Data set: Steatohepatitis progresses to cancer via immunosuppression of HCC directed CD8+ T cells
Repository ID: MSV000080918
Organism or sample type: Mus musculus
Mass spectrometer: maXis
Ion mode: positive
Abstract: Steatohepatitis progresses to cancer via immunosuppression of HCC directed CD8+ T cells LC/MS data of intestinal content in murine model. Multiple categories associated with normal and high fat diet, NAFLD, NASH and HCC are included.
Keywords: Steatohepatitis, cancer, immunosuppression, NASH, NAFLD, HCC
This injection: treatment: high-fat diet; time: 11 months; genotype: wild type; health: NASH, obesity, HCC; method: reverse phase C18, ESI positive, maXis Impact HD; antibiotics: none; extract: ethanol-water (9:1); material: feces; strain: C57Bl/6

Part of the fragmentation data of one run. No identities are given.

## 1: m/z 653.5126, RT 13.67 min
strong (>30%): 653.5157 651.4933
medium (5-30%): 344.2307 346.2521
weak (<5%): 247.1696 282.2767 317.2081 275.1651 307.2638 362.2855 373.1841 287.1665 109.1052 256.2357 330.2631 237.2187 252.1770 651.4070 194.1276 162.1334 348.2635 609.5230 177.1559 209.1109 331.2472 577.1450 585.4432 137.0547 149.0809 203.1427 463.4140 151.0715 135.0813 650.6471 138.0676 219.0959

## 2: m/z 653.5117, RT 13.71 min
strong (>30%): 653.5101 651.4908
medium (5-30%): 344.2310 346.2513 282.2760 638.6025 233.1428
weak (<5%): 639.6077 283.2627 287.1642 587.6528 333.2761 265.2497 300.2767 620.5905 145.0997 586.4510 650.5783 194.1248 351.2003 222.1366 254.2859 345.2374 629.0866 259.1903 310.2668 245.2248 356.6585 597.5139 651.0203 110.0370 318.2065 181.1204 274.1402 309.2672 331.2617

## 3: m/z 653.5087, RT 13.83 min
strong (>30%): 653.5110
medium (5-30%): 651.4874 346.2468
weak (<5%): 180.1122 344.2323 347.2504 247.1630 307.2608 330.2494 248.1680 179.1007 205.1521 193.1210 165.0842 289.2055 219.1324 261.2204 273.7932 308.2626 650.3360 144.0701 345.2354 349.2586 81.0740 263.1591 155.1048 315.1932 487.4172 348.2299 119.0426 233.1501 260.1666 265.2489 450.6763 605.5233 290.1850

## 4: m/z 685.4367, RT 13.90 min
strong (>30%): 685.4333
medium (5-30%): 683.5563 682.5521 683.4982
weak (<5%): 300.2918 664.4676 662.6921 398.4401 516.4084 202.1063 674.7537 678.9083 331.2606 383.3324 506.5795 311.2768 520.0482 307.2662 682.4305 264.2746 265.2679 321.2336 337.2783 560.5009 682.3521 429.3669 668.5645 440.2125

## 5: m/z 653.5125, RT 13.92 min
strong (>30%): 653.5120
medium (5-30%): 247.1664 346.2418
weak (<5%): 289.1785 233.1518 651.5284 180.1108 194.1300 307.2675 651.4822 151.0726 650.4668 189.1257 259.2056 110.0348 347.2471 345.2344 291.1927 275.1630 348.2614 616.5246 262.2209 649.7740 195.1337 287.1701 615.5381 234.1576 454.2961 194.0902 119.0852 285.1700 650.1243 264.2487 309.2720 610.6196 649.4804

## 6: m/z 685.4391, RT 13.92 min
strong (>30%): 685.4359
medium (5-30%): 683.5446
weak (<5%): 682.5509 339.2886 327.3315 665.4561 362.2588 681.5513 315.2378 263.1614 319.2034 630.3388 656.5876 165.1670 252.2656 648.6556 256.1877 406.3948 177.1620 282.1512 286.2462 348.2665 474.3557 579.5194 639.5378 670.1692 253.0833 335.3293 424.2611 637.5182 680.3609 304.2913

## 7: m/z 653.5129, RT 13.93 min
strong (>30%): 653.5121
medium (5-30%): 346.2483
weak (<5%): 247.1659 651.4938 233.1520 615.5385 347.2462 289.1811 290.1943 180.1109 307.2637 223.1219 248.1743 259.2021 650.5563 303.1916 348.2579 505.3236 616.5399 189.1275 649.7791 110.0263 179.1035 633.5474 203.1352 236.1379 413.1879 194.1286 275.1615 295.1683 573.5063

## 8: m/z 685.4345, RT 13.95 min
strong (>30%): 685.4360
medium (5-30%): 683.5549
weak (<5%): 682.5447 665.4664 666.6404 608.4050 666.6964 284.8900 336.2669 682.5913 682.6377 497.2639 591.5491 639.5341 125.0982 535.4962 622.5150 671.5710 683.3013 331.2888 346.2427 642.5841 165.1290 286.2335 361.2597 534.5377 552.3268 207.9963 543.4244 667.5388

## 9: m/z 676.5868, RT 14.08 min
strong (>30%): 673.5366 674.5433 538.4845
medium (5-30%): 81.0721 419.3842 673.6004 634.4584 615.5244 537.4855 162.1393 652.5388 622.4510 674.5988 673.3249 539.4401 328.2298 616.2971 256.2396 477.0629 123.1176 672.5696 506.3155 663.5225 337.1754 535.4402 95.0832 285.2320 585.4622 607.4714 300.1817 344.2506 375.3351 523.4732 540.5020 673.9908 674.4639

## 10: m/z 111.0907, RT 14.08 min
strong (>30%): 97.0104 88.0036 106.0156 98.0075 111.0916
medium (5-30%): 100.0145 78.9972 89.0026 109.0208 98.8566 107.0118 105.9959
weak (<5%): 101.0118

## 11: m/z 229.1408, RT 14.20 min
strong (>30%): 229.1387
medium (5-30%): 186.9929 149.0635 121.9727 163.9619

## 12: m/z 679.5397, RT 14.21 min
strong (>30%): 613.4813 676.5804 537.4983 614.4745 307.2624 194.1210 676.4431 677.5868 588.5188 677.5353 538.4808 676.5281 223.1320 309.2866 305.2394 312.2664 337.2808 191.1740 275.1578 475.7100 221.1820 195.0619 539.4796 574.5318 171.1175 616.5303 181.1213
medium (5-30%): 123.1102 398.2220 591.9178 677.7283 561.5218 571.3062 613.3940 631.5345 677.4956

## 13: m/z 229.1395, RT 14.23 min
strong (>30%): 229.1397 163.9626
medium (5-30%): 119.9753 174.0801 186.9415 86.0973 149.0729 145.0740 114.9516 116.9503

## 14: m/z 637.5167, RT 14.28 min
strong (>30%): 637.5181
medium (5-30%): 330.2516 634.4488 635.5463 635.4459 635.4912 634.5549 273.1804 616.5229 250.2512 124.0076 561.4947 131.0859 417.3681 603.5345
weak (<5%): 622.4854 330.2077 179.0899 501.4727 570.4799 567.4405 634.1390 195.1114 331.2400 331.2582 420.3817 473.4712 227.1758 336.3065 549.4473 339.2893 431.3448 619.5858 264.2579 547.5261 476.3941

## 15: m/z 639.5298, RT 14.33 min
strong (>30%): 637.5162 639.5295
medium (5-30%): 330.2513 502.4670 637.4435 636.4443 247.1647
weak (<5%): 180.1120 263.2229 575.5026 256.2111 259.2589 239.1976 569.5062 619.4965 131.0856 294.2515 363.2477 505.4038 547.5330 173.1326 397.3137 429.2212 636.5490 125.0942 319.2625 474.4901 620.5395 331.1707 622.5452 622.2853 624.5757 549.5056 366.0921

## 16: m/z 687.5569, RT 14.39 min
strong (>30%): 687.5537
medium (5-30%): 685.5392 684.5514 547.4491 684.3598 617.5179 106.0669
weak (<5%): 439.3113 641.4319 685.4774 599.8760 641.5436 668.1180 117.0886 175.1324 621.3909 149.1286 348.2567 525.8611 618.5146 307.2659 334.1097 379.2268 684.6330 358.2491 683.6497 685.2642 640.5701 661.4393 539.4831 617.2364 657.0100 684.5092

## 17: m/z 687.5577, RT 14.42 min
strong (>30%): 687.5551
medium (5-30%): 685.5568 685.5055 684.5647 617.5115 618.5078
weak (<5%): 618.5447 263.1560 644.4127 558.9800 611.5122 683.6049 683.5645 308.2679 438.7741 621.7531 622.7111 215.1414 280.2990 207.9831 409.7719 403.2705 445.2815 547.5269 643.5127 644.4601 613.5131 619.5120 684.5255 447.3955 378.3516 400.3846 305.1860 548.4363

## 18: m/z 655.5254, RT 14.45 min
strong (>30%): 655.5262 653.5122
medium (5-30%): 275.1683
weak (<5%): 344.2335 180.1101 653.4041 618.5673 634.6469 327.2932 357.2446 525.2931 247.8227 613.5815 215.1351 363.3375 653.8543 159.1184 176.1211 344.2045 643.5714 363.2054 223.1258 264.0881 545.3578 177.1665 184.1054 388.2490 553.4210 621.5637 274.2225 290.1852 336.2808 346.2560 467.7997 193.1191

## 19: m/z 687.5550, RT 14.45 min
strong (>30%): 687.5551 617.5167
medium (5-30%): 618.5084 684.5618 263.1604 685.5750 447.3801 685.4973 684.5170
weak (<5%): 685.6349 184.0787 195.1347 467.2961 447.2898 553.0933 241.1235 507.7997 685.8102 680.1627 531.8467 648.4269 117.0890 200.0053 247.1614 305.1898 679.5267 123.1176 223.0964 233.1822 243.0582 640.5670 391.2632

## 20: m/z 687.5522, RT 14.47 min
strong (>30%): 687.5546 617.5146
medium (5-30%): 685.5642 685.4263 618.5151 587.4665 685.8073 685.5041 619.5525 686.0392 175.1352 467.3252
weak (<5%): 684.5661 429.2864 620.3981 441.3055 408.7599 155.0683 340.2977 620.5259 685.3699 151.1223 273.1665 657.2332 399.4007 447.3056 410.3966 645.9985 157.0993 652.3752 683.9319 331.2033

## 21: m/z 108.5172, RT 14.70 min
strong (>30%): 98.0128 106.0163
medium (5-30%): 97.0108 87.0054 86.0098 95.0139 96.0079 94.0098 100.0125 89.0078 98.9422

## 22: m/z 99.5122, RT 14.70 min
strong (>30%): 97.0096 88.0042
medium (5-30%): 98.0081 78.9999 92.9477
weak (<5%): 92.0034 74.9380 79.9991

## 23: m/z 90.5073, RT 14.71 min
strong (>30%): 88.0049 87.0050
medium (5-30%): 78.9981 77.9999 89.0033
weak (<5%): 80.9975 79.0184

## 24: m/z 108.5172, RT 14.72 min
strong (>30%): 87.0040 98.0139 96.0095
medium (5-30%): 100.0136 97.0098 99.0124 78.0005 105.0144 82.9951 100.9489 99.9539
weak (<5%): 98.9482 99.9319 88.0037 102.9477 97.9534 95.0112

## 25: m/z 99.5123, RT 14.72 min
strong (>30%): 97.0097 88.0051
medium (5-30%): 87.0033 98.0060 89.0052 96.0095 77.9994
weak (<5%): 83.1144 92.9489 82.9979 84.9944 91.0029 90.9466 96.0386

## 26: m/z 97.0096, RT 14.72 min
strong (>30%): 87.0036
medium (5-30%): 86.0082

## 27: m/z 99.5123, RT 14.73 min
strong (>30%): 97.0097 87.0038 88.0046 96.0086
medium (5-30%): 98.0075 78.0010 79.0009 89.0028 92.9483 88.0258
weak (<5%): 87.0572 83.9969

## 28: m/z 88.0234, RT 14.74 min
strong (>30%): 86.0072 77.0019 77.9997
medium (5-30%): 75.9998 79.0188 85.0074

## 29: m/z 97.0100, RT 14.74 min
strong (>30%): 87.0049 97.0132
medium (5-30%): 90.9464 78.0014 86.0055 88.0069

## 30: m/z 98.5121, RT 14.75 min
strong (>30%): 87.0037 96.0105 97.0093
medium (5-30%): 88.0055 77.9978
weak (<5%): 86.0091 90.0059 88.9540 74.9351 79.9892

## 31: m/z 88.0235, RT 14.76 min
strong (>30%): 86.0073 82.9978 77.9988
medium (5-30%): 81.9394 82.9481 78.9979

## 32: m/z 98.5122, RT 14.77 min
strong (>30%): 87.0044 96.0093 97.0108
medium (5-30%): 88.0049 77.9995 89.0068
weak (<5%): 94.0131 82.9972 86.0083 87.1018

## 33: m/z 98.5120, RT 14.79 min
strong (>30%): 87.0045 96.0096
medium (5-30%): 78.0004 97.0097 88.0046 90.9482
weak (<5%): 79.0016 85.9452 92.0069 96.9806

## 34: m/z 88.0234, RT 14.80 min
strong (>30%): 78.0004 86.0069
medium (5-30%): 77.0035 85.8788
weak (<5%): 77.0926

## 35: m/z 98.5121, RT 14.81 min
strong (>30%): 87.0036 96.0095
medium (5-30%): 97.0106 78.0007 88.0046 95.0111 90.9477
weak (<5%): 89.0055 77.0010 82.9985 86.0053 90.0029

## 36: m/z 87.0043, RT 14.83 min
strong (>30%): 80.0143 84.0129 81.9999 87.0050 82.9812 77.0017

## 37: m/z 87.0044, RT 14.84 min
strong (>30%): 84.0164 87.0028 75.0132 82.0022
medium (5-30%): 82.9796 77.0035

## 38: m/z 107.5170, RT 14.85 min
strong (>30%): 86.0065 93.0212 95.0105 96.0097
medium (5-30%): 105.0304 98.0174 95.0347 84.0129 104.0159 98.9551 86.0380 89.9609 87.0029 97.9508 97.9906

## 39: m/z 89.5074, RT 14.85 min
strong (>30%): 87.0042
medium (5-30%): 77.9996
weak (<5%): 86.0072 82.9980 88.0043

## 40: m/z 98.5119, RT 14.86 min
strong (>30%): 87.0045 96.0093
medium (5-30%): 77.9989 97.0097 86.0067 90.9468
weak (<5%): 82.9987 95.0128 88.0044
